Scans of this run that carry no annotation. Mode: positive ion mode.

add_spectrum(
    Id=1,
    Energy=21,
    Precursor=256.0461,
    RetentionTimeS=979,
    productMz=[125.1072, 194.0092, 256.0459],
    y=[9, 72, 100]
)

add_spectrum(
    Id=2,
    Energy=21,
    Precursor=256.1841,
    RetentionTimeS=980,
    productMz=[88.0757, 125.1071, 157.0794, 194.0093, 256.1841],
    y=[1, 1, 1, 4, 100]
)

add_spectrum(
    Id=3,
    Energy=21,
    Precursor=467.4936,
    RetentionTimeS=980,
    productMz=[59.0756, 74.0965, 107.0310, 129.8313],
    y=[98, 100, 98, 91]
)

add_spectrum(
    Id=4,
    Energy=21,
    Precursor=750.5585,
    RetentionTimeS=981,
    productMz=[88.1120, 750.5583],
    y=[100, 55]
)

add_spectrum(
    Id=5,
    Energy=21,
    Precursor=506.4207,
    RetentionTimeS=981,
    productMz=[62.0056, 79.0561, 333.6700, 376.9897, 501.4464],
    y=[79, 80, 80, 100, 98]
)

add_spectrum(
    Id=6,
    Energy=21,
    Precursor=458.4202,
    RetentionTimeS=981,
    productMz=[66.5708, 85.3929, 88.1123, 117.2796, 120.4503, 127.5038, 151.6862, 160.8235, 165.2544, 165.2753, 278.6311, 282.8906, 420.5915],
    y=[97, 95, 100, 83, 78, 96, 76, 71, 71, 82, 77, 72, 76]
)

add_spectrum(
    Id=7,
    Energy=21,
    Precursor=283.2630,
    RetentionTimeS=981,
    productMz=[89.0599, 101.1230, 103.1258, 116.0997, 159.9372, 168.0794, 203.0849, 247.0542, 279.8692, 283.2628],
    y=[12, 5, 6, 6, 5, 5, 30, 5, 5, 100]
)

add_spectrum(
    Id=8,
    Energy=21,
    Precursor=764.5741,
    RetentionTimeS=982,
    productMz=[102.1276, 764.5739],
    y=[100, 39]
)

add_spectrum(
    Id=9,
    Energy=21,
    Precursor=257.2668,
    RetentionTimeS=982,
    productMz=[195.0124, 196.0056, 257.2669],
    y=[3, 2, 100]
)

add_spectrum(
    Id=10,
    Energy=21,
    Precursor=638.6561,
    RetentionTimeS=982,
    productMz=[101.0870, 102.1277, 159.8264, 196.9697, 245.1945, 282.2781, 299.3044, 484.8450, 520.6365, 537.5336, 538.8838, 565.5648, 638.6577],
    y=[6, 100, 6, 7, 6, 10, 8, 7, 6, 18, 6, 10, 30]
)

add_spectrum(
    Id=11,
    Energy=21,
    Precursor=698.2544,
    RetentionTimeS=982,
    productMz=[74.9836, 76.0059, 101.0143, 102.1280, 121.9016, 221.0845, 225.0429, 249.9638, 295.1036, 698.2568],
    y=[21, 22, 20, 41, 20, 25, 31, 20, 44, 100]
)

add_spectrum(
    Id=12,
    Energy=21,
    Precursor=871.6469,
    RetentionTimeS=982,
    productMz=[209.2012, 211.2189, 267.1591, 520.2859, 603.8864, 611.9911, 727.4141, 765.7897],
    y=[100, 13, 12, 15, 15, 13, 12, 16]
)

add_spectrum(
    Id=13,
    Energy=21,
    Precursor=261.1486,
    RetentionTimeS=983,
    productMz=[82.9082, 116.1440, 173.8384, 198.8173],
    y=[95, 100, 95, 89]
)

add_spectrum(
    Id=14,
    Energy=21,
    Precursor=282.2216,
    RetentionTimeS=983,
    productMz=[72.0424, 92.0903, 95.0286, 100.8694, 219.1141, 219.2385, 263.1188, 282.2218],
    y=[4, 4, 4, 4, 4, 4, 3, 100]
)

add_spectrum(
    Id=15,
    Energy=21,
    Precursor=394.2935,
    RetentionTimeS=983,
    productMz=[79.0908, 109.1020, 114.1399, 150.0264, 151.0293, 175.7947, 195.1247, 209.1174, 360.3306, 394.2965],
    y=[36, 35, 44, 66, 49, 37, 38, 100, 42, 84]
)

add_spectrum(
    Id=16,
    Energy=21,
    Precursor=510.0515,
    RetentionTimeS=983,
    productMz=[78.9682, 82.9355, 88.8628, 94.1162, 114.9926, 165.9912, 181.9761],
    y=[82, 93, 85, 80, 100, 95, 81]
)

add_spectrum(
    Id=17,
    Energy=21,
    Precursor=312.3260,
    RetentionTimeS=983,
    productMz=[70.8895, 73.9426, 159.8892, 165.1970, 194.8537, 207.1857, 312.3259],
    y=[7, 6, 6, 6, 6, 16, 100]
)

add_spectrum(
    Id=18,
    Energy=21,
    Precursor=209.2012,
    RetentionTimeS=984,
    productMz=[127.1231, 149.0234, 209.2011],
    y=[1, 4, 100]
)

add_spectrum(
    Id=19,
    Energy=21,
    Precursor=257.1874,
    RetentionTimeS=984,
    productMz=[59.0177, 88.0758, 147.1892, 195.0126, 196.0053, 257.1875],
    y=[1, 1, 1, 2, 1, 100]
)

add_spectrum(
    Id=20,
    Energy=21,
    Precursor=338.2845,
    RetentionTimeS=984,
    productMz=[71.0856, 256.2634, 303.3052, 321.3151, 338.2846],
    y=[6, 95, 15, 15, 100]
)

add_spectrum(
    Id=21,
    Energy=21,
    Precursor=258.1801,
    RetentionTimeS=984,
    productMz=[54.9917, 80.0543, 86.9586, 196.0051, 254.0893, 258.1787],
    y=[4, 3, 3, 13, 4, 100]
)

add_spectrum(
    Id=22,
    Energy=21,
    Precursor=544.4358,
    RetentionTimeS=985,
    productMz=[61.9049, 63.9536, 134.9903, 154.1589, 206.8660, 224.0194, 227.0836],
    y=[48, 49, 47, 59, 65, 64, 100]
)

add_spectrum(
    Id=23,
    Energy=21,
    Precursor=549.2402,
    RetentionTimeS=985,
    productMz=[179.9897, 187.2029, 256.0463, 318.9827, 413.2681, 503.0861],
    y=[56, 51, 51, 55, 100, 52]
)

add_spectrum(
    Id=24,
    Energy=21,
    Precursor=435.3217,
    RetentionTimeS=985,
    productMz=[80.0829, 163.0400, 393.4401, 435.3270],
    y=[18, 20, 20, 100]
)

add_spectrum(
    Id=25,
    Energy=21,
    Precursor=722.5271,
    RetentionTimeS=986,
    productMz=[97.0417, 189.9911, 218.1639, 261.7912, 266.7743, 300.9633, 495.2665, 534.8724, 551.3284, 607.3906, 663.4534, 722.5263],
    y=[2, 2, 3, 2, 2, 2, 9, 2, 19, 29, 28, 100]
)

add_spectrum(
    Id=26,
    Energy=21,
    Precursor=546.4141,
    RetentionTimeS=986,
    productMz=[101.0034, 116.1462, 156.1383, 273.0159],
    y=[31, 33, 100, 29]
)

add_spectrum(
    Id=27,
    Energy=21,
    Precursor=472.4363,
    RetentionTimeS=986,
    productMz=[55.9169, 64.9797, 102.1279, 122.1489, 133.8649, 252.1940, 462.2188],
    y=[30, 27, 100, 30, 36, 29, 29]
)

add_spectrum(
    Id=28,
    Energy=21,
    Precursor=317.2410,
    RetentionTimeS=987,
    productMz=[99.1291, 102.1277, 114.1261, 209.8072, 223.0041],
    y=[8, 100, 9, 9, 9]
)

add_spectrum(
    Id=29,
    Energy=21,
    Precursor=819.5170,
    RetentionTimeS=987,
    productMz=[89.4760, 111.2730, 122.7208, 125.2249, 130.1341, 156.1747, 243.6607, 244.3445, 378.7478],
    y=[66, 84, 65, 69, 68, 100, 68, 74, 70]
)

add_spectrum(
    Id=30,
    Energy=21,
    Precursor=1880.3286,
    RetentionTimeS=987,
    productMz=[210.3136, 367.6951, 709.9587, 737.8501, 1004.1862, 1310.7690, 1777.7823],
    y=[87, 87, 98, 79, 96, 100, 96]
)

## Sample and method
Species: Homo sapiens; human cytomegalovirus
MS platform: Thermo Orbitrap Exploris 240
Strain: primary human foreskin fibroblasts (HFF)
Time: 72 hours post infection
Treatment: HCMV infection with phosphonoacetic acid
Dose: 100 ug/mL
Method: positive mode, reversed phase C18
Material: cultured primary fibroblast cells
Project: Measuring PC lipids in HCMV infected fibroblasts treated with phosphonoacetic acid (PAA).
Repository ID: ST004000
